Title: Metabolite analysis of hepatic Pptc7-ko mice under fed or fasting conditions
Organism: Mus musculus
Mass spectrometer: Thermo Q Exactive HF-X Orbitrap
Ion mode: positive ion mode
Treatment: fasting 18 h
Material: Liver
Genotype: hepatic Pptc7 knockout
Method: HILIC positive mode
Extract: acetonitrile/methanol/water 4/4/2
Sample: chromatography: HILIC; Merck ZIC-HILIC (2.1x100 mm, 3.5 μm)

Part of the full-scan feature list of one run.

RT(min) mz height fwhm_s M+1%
12.52 160.2637 2.4e6 3 -
12.54 159.1044 2.9e5 5 -
12.55 101.0601 2.0e6 12 5
12.55 181.0283 1.8e6 545 -
12.55 81.0453 2.8e5 178 -
12.56 161.1303 2.8e6 11 -
12.56 182.1149 1.5e6 8 -
12.56 163.1407 3.3e5 10 -
12.58 100.0873 1.5e6 4 -
12.58 74.0970 7.9e5 8 -
12.58 276.1915 3.8e5 7 -
12.59 160.2644 2.5e6 4 -
12.59 162.1371 2.3e6 11 -
12.59 160.6307 9.9e5 10 -
12.59 159.6382 9.8e5 10 -
12.59 160.0954 4.8e5 7 -
12.59 272.0173 3.6e5 93 -
12.59 222.0549 3.5e5 392 -
12.59 159.1046 2.7e5 6 -
12.61 140.0016 2.6e5 29 -
12.63 664.4569 7.1e5 95 -
12.63 335.0636 3.8e5 4 -
12.65 79.9903 7.6e5 13 -
12.65 74.0607 5.1e5 27 -
12.66 336.0564 7.8e5 4 -
12.66 186.0522 2.4e5 4 -
12.67 138.0580 5.2e5 5 -
12.67 126.0221 3.7e5 35 -
12.68 118.1229 4.6e5 318 -
12.70 114.0665 8.0e5 29 -
12.70 90.0919 3.4e5 26 -
12.75 721.5064 4.8e5 74 49
12.75 101.0714 4.3e5 6 -
12.75 159.6384 2.4e5 3 -
12.78 120.0478 2.6e5 9 -
12.80 138.0581 9.9e5 8 -
12.80 86.9092 3.6e5 6 -
12.80 132.1020 2.9e5 43 -
12.86 105.0427 2.2e6 355 -
12.86 162.1123 1.3e6 93 8
12.86 274.2738 4.6e5 245 -
12.86 230.2477 3.3e5 243 17
12.91 101.0714 4.9e5 260 -
12.92 185.9901 1.0e6 4 -
12.92 283.0452 8.7e5 3 -
12.92 205.0347 6.3e5 4 7
12.92 143.0296 4.8e5 4 -
12.92 305.0270 4.4e5 3 -
12.92 201.9640 3.7e5 4 -
12.92 179.9821 3.6e5 4 -
12.92 205.1181 2.5e5 4 -
12.92 327.0089 2.4e5 3 -
12.92 108.0560 2.4e5 16 -
12.93 116.1072 3.3e5 276 -
13.01 120.0810 2.6e5 39 -
13.03 106.0866 8.4e5 260 -
13.03 132.1019 2.9e5 41 -
13.04 112.0872 1.1e6 22 7
13.09 156.0421 1.3e6 7 -
13.19 111.0556 5.7e5 120 -
13.19 425.0441 5.2e5 8 15
13.19 170.0923 4.0e5 70 8
13.21 74.0607 5.1e5 358 -
13.24 170.0576 2.8e5 7 -
13.32 110.0716 1.1e6 112 -
13.39 196.0732 4.4e5 6 6
13.40 79.9903 2.7e5 106 -
13.45 404.1748 5.2e5 9 20
13.50 249.0633 8.8e5 7 9
13.57 100.0874 2.9e6 114 -
13.60 130.1591 2.7e5 82 -
13.64 210.0888 3.0e5 13 8
13.65 108.0560 3.9e5 79 -
13.66 157.0800 6.3e5 107 -
13.70 72.0814 2.4e5 84 -
13.76 157.0607 2.9e5 262 -
13.78 685.4353 5.5e5 188 50
13.88 233.1495 2.8e6 6 10
13.90 88.0762 3.2e6 372 -
13.90 144.1019 4.6e5 6 8
13.92 194.0576 6.8e5 7 7
14.01 345.0778 3.3e5 9 14
14.09 296.1160 4.2e5 15 13
14.18 246.1559 3.5e5 7 10
14.22 232.1402 3.0e5 6 -
14.32 102.0918 1.6e6 9 6
14.32 284.0324 9.7e5 6 4
14.32 222.0290 6.2e5 7 6
14.32 262.0505 5.4e5 5 -
14.32 367.1392 3.8e5 4 13
14.32 362.0095 3.6e5 5 13
14.32 389.1210 3.0e5 4 -
14.33 120.1021 7.8e5 10 6
14.35 69.0454 3.1e5 125 -
14.36 204.1230 6.5e5 197 -
14.45 318.2021 3.2e5 7 18
14.63 298.0966 6.7e5 17 -
14.64 250.0933 5.1e5 16 10
14.68 203.1389 3.7e5 11 11
14.87 375.2235 7.9e5 5 18
14.87 139.0576 2.4e5 6 -
15.06 218.1498 8.7e5 7 10
15.13 232.1402 6.5e5 7 8
15.20 295.1498 3.2e5 14 12
15.29 139.0576 2.4e5 8 -
15.33 484.2765 1.4e6 13 26
15.33 242.6418 1.3e6 13 24
15.38 357.1224 7.5e5 15 17
15.40 139.0576 2.6e5 4 -
15.48 139.0576 2.4e5 5 -
15.51 177.1233 1.7e6 33 -
15.53 139.0576 2.4e5 4 -
15.61 139.0576 2.5e5 14 -
15.76 118.0865 3.3e6 226 5
15.76 132.0768 8.5e5 230 -
15.76 126.0221 5.3e5 226 -
15.79 104.1074 9.2e5 113 -
15.85 139.0576 2.8e5 4 -
16.12 139.0576 2.8e5 15 -
16.14 120.0114 2.4e5 216 -
16.18 189.1345 2.8e6 14 -
16.18 204.1475 4.5e5 12 -
16.18 204.1342 4.0e5 9 8
16.19 221.1494 3.6e5 9 -
16.32 188.1393 2.4e5 13 -
16.41 139.0577 3.0e5 34 -
16.48 309.1653 3.1e5 11 14
16.48 190.1185 2.9e5 9 6
16.63 272.1715 4.1e5 10 12
16.75 175.1189 9.9e5 10 7
16.75 146.9803 3.1e5 336 -
16.81 144.9821 7.2e5 336 5
16.86 139.0577 3.2e5 35 -
16.88 174.1237 2.6e5 25 8
16.92 96.0449 3.2e5 270 -
17.27 129.1024 4.5e5 6 -
17.29 84.0814 3.0e6 9 -
17.29 104.1074 6.2e5 3 -
17.30 99.0922 9.7e5 10 6
17.30 100.0762 2.6e5 13 -
17.32 70.0658 2.2e6 11 4
17.32 134.1006 2.2e6 9 2
17.32 102.0918 1.2e6 9 6
17.32 129.1024 5.3e5 9 -
17.32 191.0767 3.0e5 7 -
17.32 134.0943 2.9e5 10 -
17.34 85.0766 5.9e5 9 -
17.39 106.0866 4.5e5 251 -
17.78 102.0554 8.9e5 21 -
17.80 164.0739 1.9e6 19 7
18.03 116.1072 3.1e5 52 9
18.03 113.1076 2.9e5 48 -
18.04 130.0864 1.3e6 13 6
18.04 84.0814 5.5e5 12 6
18.06 98.0969 3.8e5 12 -
18.09 113.1077 3.0e5 61 8
18.58 169.9857 2.5e5 353 -
18.63 193.1315 2.4e5 21 17
18.65 247.1784 5.2e5 11 -
18.65 96.0449 3.6e5 82 -
18.67 165.0509 1.4e6 349 4
18.67 123.5944 7.5e5 12 -
18.68 268.1628 2.7e5 10 -
18.69 69.0454 3.6e5 361 -
18.69 212.0197 2.6e5 458 10
18.81 139.0577 3.8e5 93 -
18.82 123.9409 2.5e5 269 -
18.91 205.1546 7.0e5 22 -
18.94 120.0114 2.5e5 257 -
19.23 260.1968 3.0e5 18 13
19.32 179.1284 9.3e5 26 -
19.39 144.1019 1.7e6 14 8
19.39 357.2494 1.2e6 25 -
19.43 72.0814 4.6e5 125 -
19.68 136.0482 5.2e5 82 -
19.69 126.0221 4.1e5 122 -
19.75 139.0577 3.9e5 111 -
20.07 175.1441 1.3e6 23 9
20.12 74.0607 3.3e5 26 -
20.16 369.2495 3.0e5 30 -
20.18 185.1284 2.5e5 31 -
20.19 140.0549 2.7e5 359 -
20.25 216.0354 3.8e5 235 -
20.32 120.0478 2.1e6 447 -
20.43 74.0971 1.6e6 525 -
20.47 136.0482 5.5e5 5 -
20.58 130.0863 4.0e5 30 7
20.68 140.0681 1.5e6 35 -
20.68 136.0482 8.2e5 22 5
20.68 199.9990 2.5e5 156 -
20.70 90.0919 5.9e5 520 -
20.71 104.1074 1.5e6 44 6
20.71 202.9692 6.1e5 144 -
20.71 156.0421 6.1e5 34 7
20.73 123.0555 3.1e6 190 7
20.73 115.0869 5.8e5 29 6
20.73 268.1038 2.9e5 29 -
20.73 126.0551 2.9e5 172 -
20.75 274.9315 7.3e5 60 -
20.76 430.8863 6.1e5 119 27
